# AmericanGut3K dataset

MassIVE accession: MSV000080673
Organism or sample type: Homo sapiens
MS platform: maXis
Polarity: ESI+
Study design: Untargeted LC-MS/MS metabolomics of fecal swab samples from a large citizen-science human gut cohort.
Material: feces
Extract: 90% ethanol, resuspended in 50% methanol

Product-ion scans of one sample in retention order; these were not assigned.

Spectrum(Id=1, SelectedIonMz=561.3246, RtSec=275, Mz=np.array([561.325, 559.312, 438.238, 558.377, 89.066, 420.235, 133.088, 359.687, 559.178, 193.029, 558.314, 342.191, 532.286, 545.809, 165.055, 165.096, 443.222, 115.071, 517.301, 158.092, 339.183, 156.991]), rel_int=np.array([100, 3, 3, 3, 3, 3, 3, 3, 3, 3, 3, 3, 3, 3, 3, 3, 3, 3, 3, 3, 3, 2]))

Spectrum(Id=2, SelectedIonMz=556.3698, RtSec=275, Mz=np.array([169.123, 556.372, 539.345, 133.088, 177.110, 371.191, 422.036, 89.057, 124.079, 457.305, 247.799, 521.177, 529.903, 215.036, 473.137, 497.288, 554.329, 349.183, 454.261, 540.384, 281.097, 136.006]), rel_int=np.array([100, 55, 32, 16, 16, 14, 13, 12, 11, 10, 10, 10, 10, 10, 10, 10, 10, 10, 9, 9, 9, 9]))

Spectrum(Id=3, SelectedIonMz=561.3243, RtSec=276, Mz=np.array([561.324, 541.400, 559.316, 558.426, 117.093, 337.242, 558.315, 124.082, 133.084, 170.131, 520.752, 102.071, 400.953, 243.115, 293.032, 89.058, 273.013, 316.079, 338.927, 349.181, 285.990, 135.087]), rel_int=np.array([100, 11, 9, 7, 7, 5, 5, 5, 5, 5, 5, 5, 5, 4, 4, 4, 4, 4, 4, 4, 4, 3]))

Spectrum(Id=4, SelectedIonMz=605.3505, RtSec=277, Mz=np.array([605.350, 87.046, 146.098, 177.119, 468.222, 183.117, 183.136, 582.971, 89.059, 144.083, 603.326, 189.088, 527.235, 489.214, 287.148, 133.085, 543.244, 602.389, 334.239, 549.222, 199.092, 472.201]), rel_int=np.array([100, 6, 5, 5, 5, 5, 5, 4, 4, 4, 4, 4, 4, 4, 4, 3, 3, 3, 3, 3, 3, 3]))

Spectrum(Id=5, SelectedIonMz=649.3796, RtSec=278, Mz=np.array([649.377, 287.172, 94.935, 283.173, 629.419, 288.109, 626.770, 210.117, 467.292, 529.791, 99.991, 527.820, 636.408, 565.595, 569.340, 615.026, 137.001, 188.153, 233.070, 221.152, 614.241, 170.122]), rel_int=np.array([100, 7, 6, 5, 5, 5, 5, 5, 5, 5, 4, 4, 4, 4, 4, 4, 4, 4, 4, 4, 4, 4]))

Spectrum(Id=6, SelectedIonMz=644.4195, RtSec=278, Mz=np.array([169.123, 644.425, 627.383, 287.159, 121.099, 251.081, 437.239, 606.399, 641.324, 168.102, 298.684, 608.062, 626.309, 271.286, 133.972, 305.161, 369.188, 578.002, 133.077, 175.097, 177.112, 201.079]), rel_int=np.array([100, 46, 23, 16, 16, 15, 15, 14, 13, 13, 13, 12, 12, 11, 11, 11, 10, 10, 10, 10, 10, 10]))

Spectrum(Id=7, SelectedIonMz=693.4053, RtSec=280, Mz=np.array([693.401, 131.070, 575.169, 690.090, 151.061, 531.652, 690.308, 331.172, 488.219, 414.941, 507.276, 573.227, 479.129, 669.628, 175.099, 187.045, 203.048, 551.295, 668.940, 177.112, 383.269, 409.225]), rel_int=np.array([100, 9, 8, 8, 7, 7, 7, 6, 6, 6, 6, 6, 6, 6, 5, 5, 5, 5, 5, 5, 5, 5]))

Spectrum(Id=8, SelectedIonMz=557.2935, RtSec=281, Mz=np.array([557.292, 554.252, 492.554, 240.086, 136.016, 484.309, 117.093, 143.068, 252.092, 201.016, 118.917, 135.117, 142.030, 321.115, 543.309, 555.127, 115.077, 171.131, 436.236, 273.155, 294.924, 536.242]), rel_int=np.array([100, 19, 11, 11, 11, 11, 9, 9, 9, 9, 8, 7, 7, 7, 7, 7, 7, 7, 7, 7, 7, 7]))

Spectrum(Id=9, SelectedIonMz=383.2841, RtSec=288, Mz=np.array([171.138, 172.142, 365.254, 133.087]), rel_int=np.array([100, 12, 12, 3]))

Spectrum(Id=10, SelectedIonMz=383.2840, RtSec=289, Mz=np.array([171.138, 172.142, 365.260]), rel_int=np.array([100, 14, 6]))

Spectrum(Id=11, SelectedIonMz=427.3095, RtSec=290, Mz=np.array([171.139, 409.278, 172.142, 410.287]), rel_int=np.array([100, 13, 8, 3]))

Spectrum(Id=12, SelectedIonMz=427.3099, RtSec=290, Mz=np.array([171.138, 409.282, 172.141, 410.284]), rel_int=np.array([100, 16, 12, 4]))

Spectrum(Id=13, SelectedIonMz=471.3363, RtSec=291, Mz=np.array([171.139, 453.306, 172.142, 454.309, 133.087, 89.059, 471.332]), rel_int=np.array([100, 14, 10, 4, 4, 3, 3]))

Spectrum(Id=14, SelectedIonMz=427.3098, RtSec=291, Mz=np.array([171.138, 172.142, 409.280, 89.060]), rel_int=np.array([100, 12, 11, 3]))

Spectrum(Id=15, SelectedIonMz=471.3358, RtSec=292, Mz=np.array([171.138, 453.306, 172.143, 454.309, 133.085, 471.335]), rel_int=np.array([100, 14, 10, 4, 4, 3]))

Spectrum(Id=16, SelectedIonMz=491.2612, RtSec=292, Mz=np.array([491.263, 489.265, 171.130, 488.267, 489.176, 473.193, 147.043, 413.021, 133.069, 363.161, 417.172, 268.139, 391.144, 395.248, 305.192, 319.142, 396.243, 447.257, 432.258, 453.171, 319.110, 403.144]), rel_int=np.array([100, 93, 9, 6, 5, 5, 4, 4, 4, 4, 4, 4, 4, 4, 3, 3, 3, 3, 3, 3, 3, 3]))

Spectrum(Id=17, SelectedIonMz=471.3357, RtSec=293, Mz=np.array([171.138, 453.305, 172.142, 454.311, 89.060, 471.335]), rel_int=np.array([100, 16, 12, 5, 5, 3]))

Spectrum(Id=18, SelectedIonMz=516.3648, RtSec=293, Mz=np.array([171.139, 514.359, 497.333, 172.142, 133.086, 89.060, 498.336]), rel_int=np.array([100, 19, 18, 11, 4, 4, 4]))

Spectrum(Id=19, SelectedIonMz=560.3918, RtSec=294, Mz=np.array([171.138, 558.385, 541.359, 172.142, 133.086, 542.362, 89.060]), rel_int=np.array([100, 34, 18, 12, 5, 5, 5]))

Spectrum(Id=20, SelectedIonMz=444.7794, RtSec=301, Mz=np.array([171.139, 89.060, 133.085, 172.142, 436.264, 177.113, 391.150, 203.137, 229.141, 293.208, 207.055, 107.073, 273.175]), rel_int=np.array([100, 13, 13, 11, 10, 9, 5, 4, 4, 3, 3, 3, 3]))

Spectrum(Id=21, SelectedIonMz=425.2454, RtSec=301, Mz=np.array([171.138, 425.248, 423.199, 89.061, 133.086, 172.142, 87.041, 391.125, 422.743, 177.111, 363.178, 103.065, 293.145, 325.265, 173.136, 378.115, 124.078, 127.112, 351.199, 181.039, 133.065, 359.691]), rel_int=np.array([100, 62, 17, 11, 11, 10, 8, 5, 5, 4, 4, 4, 4, 4, 4, 4, 3, 3, 3, 3, 3, 3]))

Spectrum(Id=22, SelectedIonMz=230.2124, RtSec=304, Mz=np.array([230.214, 202.219, 212.206, 203.218, 204.220, 184.193, 121.100, 202.182, 175.148]), rel_int=np.array([100, 36, 20, 10, 6, 5, 3, 3, 3]))

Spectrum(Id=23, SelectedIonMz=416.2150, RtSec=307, Mz=np.array([119.086, 135.080, 120.089, 107.086, 147.064]), rel_int=np.array([100, 17, 16, 3, 3]))

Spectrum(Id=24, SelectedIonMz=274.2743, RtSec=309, Mz=np.array([274.277, 212.205, 184.207, 106.096, 256.264, 213.146, 199.104, 117.934, 231.250]), rel_int=np.array([100, 11, 7, 5, 4, 4, 3, 3, 2]))

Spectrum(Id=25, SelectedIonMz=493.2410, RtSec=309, Mz=np.array([493.244, 373.204, 147.118, 433.213, 313.183, 173.129, 311.148, 157.106, 444.146, 446.155, 421.135, 435.231, 439.191, 428.152, 172.137, 192.151, 434.221, 159.122, 247.042, 341.189, 399.285, 195.044]), rel_int=np.array([100, 23, 21, 18, 16, 15, 12, 10, 10, 10, 10, 9, 9, 9, 8, 8, 8, 8, 8, 8, 8, 7]))

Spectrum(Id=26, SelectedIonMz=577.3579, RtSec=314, Mz=np.array([577.356, 98.982, 275.201, 319.142, 519.250, 574.330, 287.191, 456.188, 268.161, 265.256, 340.251, 557.387, 116.999, 215.184, 574.364, 133.086, 276.201, 121.099, 321.197, 285.169, 554.313, 246.200]), rel_int=np.array([100, 18, 12, 12, 12, 12, 11, 11, 11, 10, 10, 10, 10, 10, 10, 9, 9, 9, 9, 8, 8, 8]))

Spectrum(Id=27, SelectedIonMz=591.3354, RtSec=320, Mz=np.array([591.336, 173.140, 118.084, 165.090, 331.266, 269.212, 171.147, 163.114, 172.143, 588.393, 169.099, 509.125, 141.128, 232.119, 400.991, 183.181, 243.211, 583.205, 227.205, 589.377, 117.073, 207.104]), rel_int=np.array([100, 6, 5, 5, 5, 5, 4, 4, 4, 4, 4, 3, 3, 3, 3, 3, 3, 3, 3, 3, 3, 3]))

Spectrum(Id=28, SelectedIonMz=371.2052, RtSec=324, Mz=np.array([371.205, 244.119, 161.059, 347.218, 251.203, 146.105, 165.130, 285.145, 368.165, 173.130, 91.057, 268.265, 143.089, 199.041, 328.197, 369.242, 277.005, 186.038, 233.024, 345.211, 295.017]), rel_int=np.array([100, 11, 9, 9, 8, 8, 8, 8, 7, 7, 7, 6, 5, 5, 5, 5, 5, 4, 4, 4, 4]))

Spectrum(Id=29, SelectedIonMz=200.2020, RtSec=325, Mz=np.array([200.203, 115.964, 157.100, 159.942, 181.154, 176.968]), rel_int=np.array([100, 11, 9, 6, 6, 5]))

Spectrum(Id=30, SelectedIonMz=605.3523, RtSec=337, Mz=np.array([605.355, 556.866, 556.348, 554.374, 89.057, 556.643, 199.176, 553.874, 554.879, 149.135, 449.211, 547.306, 143.122, 177.113, 179.899, 274.175, 313.745, 556.277, 80.054, 314.875, 246.157, 363.256]), rel_int=np.array([100, 39, 29, 25, 13, 12, 11, 10, 9, 9, 9, 8, 8, 8, 7, 7, 7, 7, 7, 7, 7, 7]))

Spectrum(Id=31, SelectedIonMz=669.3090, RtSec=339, Mz=np.array([669.315, 667.333, 609.299, 227.181, 607.315, 622.390, 345.212, 327.195, 619.911, 547.295, 89.057, 489.251, 549.289, 328.199, 341.221, 608.319, 608.830, 623.397, 161.138, 359.222, 199.170, 550.262]), rel_int=np.array([100, 73, 34, 27, 20, 17, 16, 15, 14, 13, 10, 10, 10, 9, 9, 9, 8, 8, 8, 8, 8, 8]))

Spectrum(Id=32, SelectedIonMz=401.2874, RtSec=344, Mz=np.array([401.292, 366.996, 121.101, 399.227, 175.135, 103.041, 339.176, 203.174, 183.170, 337.240, 163.115, 287.233, 79.055, 189.113, 257.220, 120.086, 363.201, 230.932, 137.005]), rel_int=np.array([100, 7, 6, 5, 5, 5, 5, 4, 4, 4, 4, 4, 4, 4, 4, 4, 4, 3, 3]))

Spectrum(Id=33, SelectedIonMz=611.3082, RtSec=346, Mz=np.array([611.307, 609.319, 551.280, 431.246, 491.270, 609.378, 550.304, 608.323, 549.300, 552.293, 608.380, 489.281, 173.133, 428.269, 490.280, 114.073, 429.261, 172.122, 143.087, 145.107, 372.217, 609.266]), rel_int=np.array([100, 63, 30, 25, 23, 18, 14, 14, 13, 13, 12, 12, 11, 11, 11, 11, 11, 11, 11, 11, 10, 10]))

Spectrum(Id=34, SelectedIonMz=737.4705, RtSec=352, Mz=np.array([737.472, 735.484, 733.468, 734.476, 213.184, 133.085, 188.098, 155.093, 363.200, 651.129, 235.068, 291.234, 688.918, 316.192, 644.485, 692.680, 385.178, 712.744, 689.929, 175.110, 600.349, 733.541]), rel_int=np.array([100, 35, 28, 22, 18, 17, 9, 8, 8, 7, 6, 6, 6, 6, 5, 5, 5, 5, 5, 5, 5, 5]))

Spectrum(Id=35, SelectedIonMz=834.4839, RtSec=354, Mz=np.array([737.503, 738.503, 739.505, 89.058, 759.375, 177.116, 817.473, 719.494]), rel_int=np.array([100, 34, 10, 5, 4, 4, 3, 3]))

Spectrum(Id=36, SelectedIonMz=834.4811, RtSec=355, Mz=np.array([737.505, 738.508, 739.514, 339.232, 279.209, 133.087, 831.474, 337.261, 759.550, 199.171, 131.084, 759.388]), rel_int=np.array([100, 39, 11, 6, 6, 4, 4, 4, 3, 3, 3, 3]))

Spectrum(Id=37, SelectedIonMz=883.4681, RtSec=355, Mz=np.array([883.466, 782.534, 783.541, 763.518, 881.415, 781.531, 803.586, 133.087, 265.171, 804.567, 89.061, 881.049, 880.425, 213.229, 251.041, 385.183, 139.838, 821.441, 784.538, 464.268, 526.276, 784.587]), rel_int=np.array([100, 31, 14, 13, 11, 10, 10, 6, 6, 5, 5, 4, 4, 4, 4, 4, 3, 3, 3, 3, 3, 3]))

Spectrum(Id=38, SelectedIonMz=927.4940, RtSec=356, Mz=np.array([927.489, 826.559, 925.441, 827.569, 825.555, 89.060, 865.418, 685.359, 867.391, 848.612, 866.424, 847.596, 828.558, 923.544, 365.240, 807.374, 807.548, 177.116, 925.561, 627.334, 443.262, 676.493]), rel_int=np.array([100, 49, 42, 23, 17, 14, 12, 11, 11, 11, 11, 10, 9, 8, 7, 7, 7, 7, 6, 5, 5, 5]))

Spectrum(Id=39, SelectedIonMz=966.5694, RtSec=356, Mz=np.array([869.580, 870.579, 871.587, 885.553, 865.646, 949.533, 135.118, 851.587, 546.331, 385.141, 251.082, 144.092, 212.166, 583.392, 603.301, 87.043, 339.037, 789.409, 145.098, 935.007, 284.166, 891.622]), rel_int=np.array([100, 43, 8, 7, 6, 5, 5, 5, 5, 4, 4, 4, 4, 4, 4, 3, 3, 3, 3, 3, 3, 3]))

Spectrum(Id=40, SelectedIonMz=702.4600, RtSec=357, Mz=np.array([199.168, 702.469, 699.403, 363.199, 89.061, 345.247, 133.087, 200.174, 638.336, 327.237, 101.058, 627.317, 365.197, 293.835, 131.083, 467.286, 583.252, 660.347, 385.186, 131.067, 365.156, 204.079]), rel_int=np.array([100, 54, 41, 32, 24, 23, 22, 21, 20, 19, 19, 15, 14, 13, 12, 12, 12, 12, 12, 12, 12, 11]))

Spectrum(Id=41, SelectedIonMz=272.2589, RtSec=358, Mz=np.array([230.250, 272.261, 212.236, 231.250, 254.249, 213.243]), rel_int=np.array([100, 90, 23, 15, 8, 6]))

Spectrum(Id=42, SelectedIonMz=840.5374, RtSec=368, Mz=np.array([840.537, 837.504, 838.005, 227.200, 838.509, 639.357, 836.587, 133.087, 228.204]), rel_int=np.array([100, 6, 6, 3, 3, 2, 2, 2, 2]))

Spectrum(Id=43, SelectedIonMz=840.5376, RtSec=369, Mz=np.array([840.537, 227.201, 639.356, 837.504, 228.205, 836.581, 838.008, 838.505]), rel_int=np.array([100, 4, 2, 2, 2, 2, 2, 1]))

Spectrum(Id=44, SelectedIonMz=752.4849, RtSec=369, Mz=np.array([752.485, 749.954, 749.449, 551.303, 133.086, 750.453, 89.060, 227.202]), rel_int=np.array([100, 4, 3, 3, 2, 2, 2, 2]))

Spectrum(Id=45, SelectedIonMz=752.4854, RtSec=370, Mz=np.array([752.485, 551.305, 749.451, 228.206, 227.201, 89.060]), rel_int=np.array([100, 3, 2, 2, 2, 1]))

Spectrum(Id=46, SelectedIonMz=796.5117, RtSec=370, Mz=np.array([796.511, 595.332, 227.202, 228.203, 792.560, 793.974, 793.476, 133.087]), rel_int=np.array([100, 3, 3, 2, 2, 2, 2, 1]))

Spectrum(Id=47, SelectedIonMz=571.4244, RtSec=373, Mz=np.array([227.201, 228.205, 553.395, 571.424, 554.399, 89.060, 133.087]), rel_int=np.array([100, 16, 14, 8, 4, 4, 4]))

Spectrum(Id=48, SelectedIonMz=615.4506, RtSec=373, Mz=np.array([227.201, 228.205, 597.421, 615.451, 133.086, 89.060, 598.424]), rel_int=np.array([100, 15, 10, 9, 6, 4, 4]))

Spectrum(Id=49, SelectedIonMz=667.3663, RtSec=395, Mz=np.array([227.201, 667.367, 607.344, 665.391, 427.281, 228.205, 325.277, 547.329, 605.370, 608.347, 664.425, 487.307, 664.374, 609.357, 485.334, 548.330, 641.456, 283.258, 159.115, 245.228]), rel_int=np.array([100, 83, 21, 19, 18, 14, 11, 11, 8, 7, 6, 6, 5, 5, 5, 4, 4, 4, 3, 3]))

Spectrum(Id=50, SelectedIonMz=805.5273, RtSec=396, Mz=np.array([805.528, 803.506, 308.268, 325.271, 161.133, 369.286, 751.408, 149.095, 227.201, 801.559, 87.045, 569.343, 729.389, 749.416, 755.779, 802.833, 198.169, 173.130, 309.287, 801.616, 801.474, 183.110]), rel_int=np.array([100, 3, 3, 3, 3, 3, 3, 3, 3, 3, 3, 3, 2, 2, 2, 2, 2, 2, 2, 2, 2, 2]))

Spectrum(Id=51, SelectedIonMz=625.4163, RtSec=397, Mz=np.array([622.029, 227.201, 623.034, 540.007, 245.938, 477.988, 228.203, 393.973, 475.995, 287.946, 558.019, 289.944, 331.952, 243.942, 247.933]), rel_int=np.array([100, 32, 27, 11, 6, 6, 6, 5, 5, 4, 4, 3, 3, 3, 3]))

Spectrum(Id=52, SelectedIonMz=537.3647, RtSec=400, Mz=np.array([227.201, 228.204, 534.331, 255.233, 533.840, 256.236]), rel_int=np.array([100, 27, 11, 11, 5, 3]))

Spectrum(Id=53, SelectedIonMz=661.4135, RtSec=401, Mz=np.array([661.414, 285.259, 605.362, 658.457, 585.364, 227.203, 133.087, 228.207, 109.102, 659.441, 89.058, 119.084, 135.122, 545.344, 603.355, 93.068, 604.376, 291.231, 303.114, 485.325, 606.371, 85.063]), rel_int=np.array([100, 6, 5, 4, 4, 3, 3, 3, 3, 3, 3, 2, 2, 2, 2, 2, 2, 1, 1, 1, 1, 1]))

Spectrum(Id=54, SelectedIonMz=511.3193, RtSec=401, Mz=np.array([511.317, 227.202, 255.232, 256.237, 228.205, 89.060, 133.085, 177.110, 232.135, 465.331, 211.203, 508.849, 509.302, 144.078, 508.319, 500.829]), rel_int=np.array([100, 98, 82, 21, 13, 12, 11, 8, 4, 4, 3, 3, 3, 3, 3, 3]))

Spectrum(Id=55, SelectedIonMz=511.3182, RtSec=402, Mz=np.array([227.201, 511.319, 255.233, 228.205, 256.236, 509.326, 133.087]), rel_int=np.array([100, 89, 53, 13, 11, 5, 4]))

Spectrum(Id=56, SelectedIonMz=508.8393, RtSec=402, Mz=np.array([227.201, 255.232, 228.205, 507.297, 89.061, 256.236, 133.086, 465.344, 508.839, 211.204]), rel_int=np.array([100, 68, 15, 9, 6, 6, 6, 5, 5, 4]))

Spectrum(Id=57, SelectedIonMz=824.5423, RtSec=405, Mz=np.array([824.543, 255.232, 256.236, 820.588, 595.330]), rel_int=np.array([100, 3, 2, 2, 2]))

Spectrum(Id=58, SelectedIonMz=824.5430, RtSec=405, Mz=np.array([824.543, 595.332, 255.232, 820.590, 256.236]), rel_int=np.array([100, 3, 3, 2, 2]))

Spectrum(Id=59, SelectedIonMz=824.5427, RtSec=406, Mz=np.array([824.543, 255.233, 595.328, 256.234, 820.588]), rel_int=np.array([100, 3, 3, 3, 2]))

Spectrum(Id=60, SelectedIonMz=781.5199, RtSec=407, Mz=np.array([779.514, 781.521]), rel_int=np.array([100, 11]))
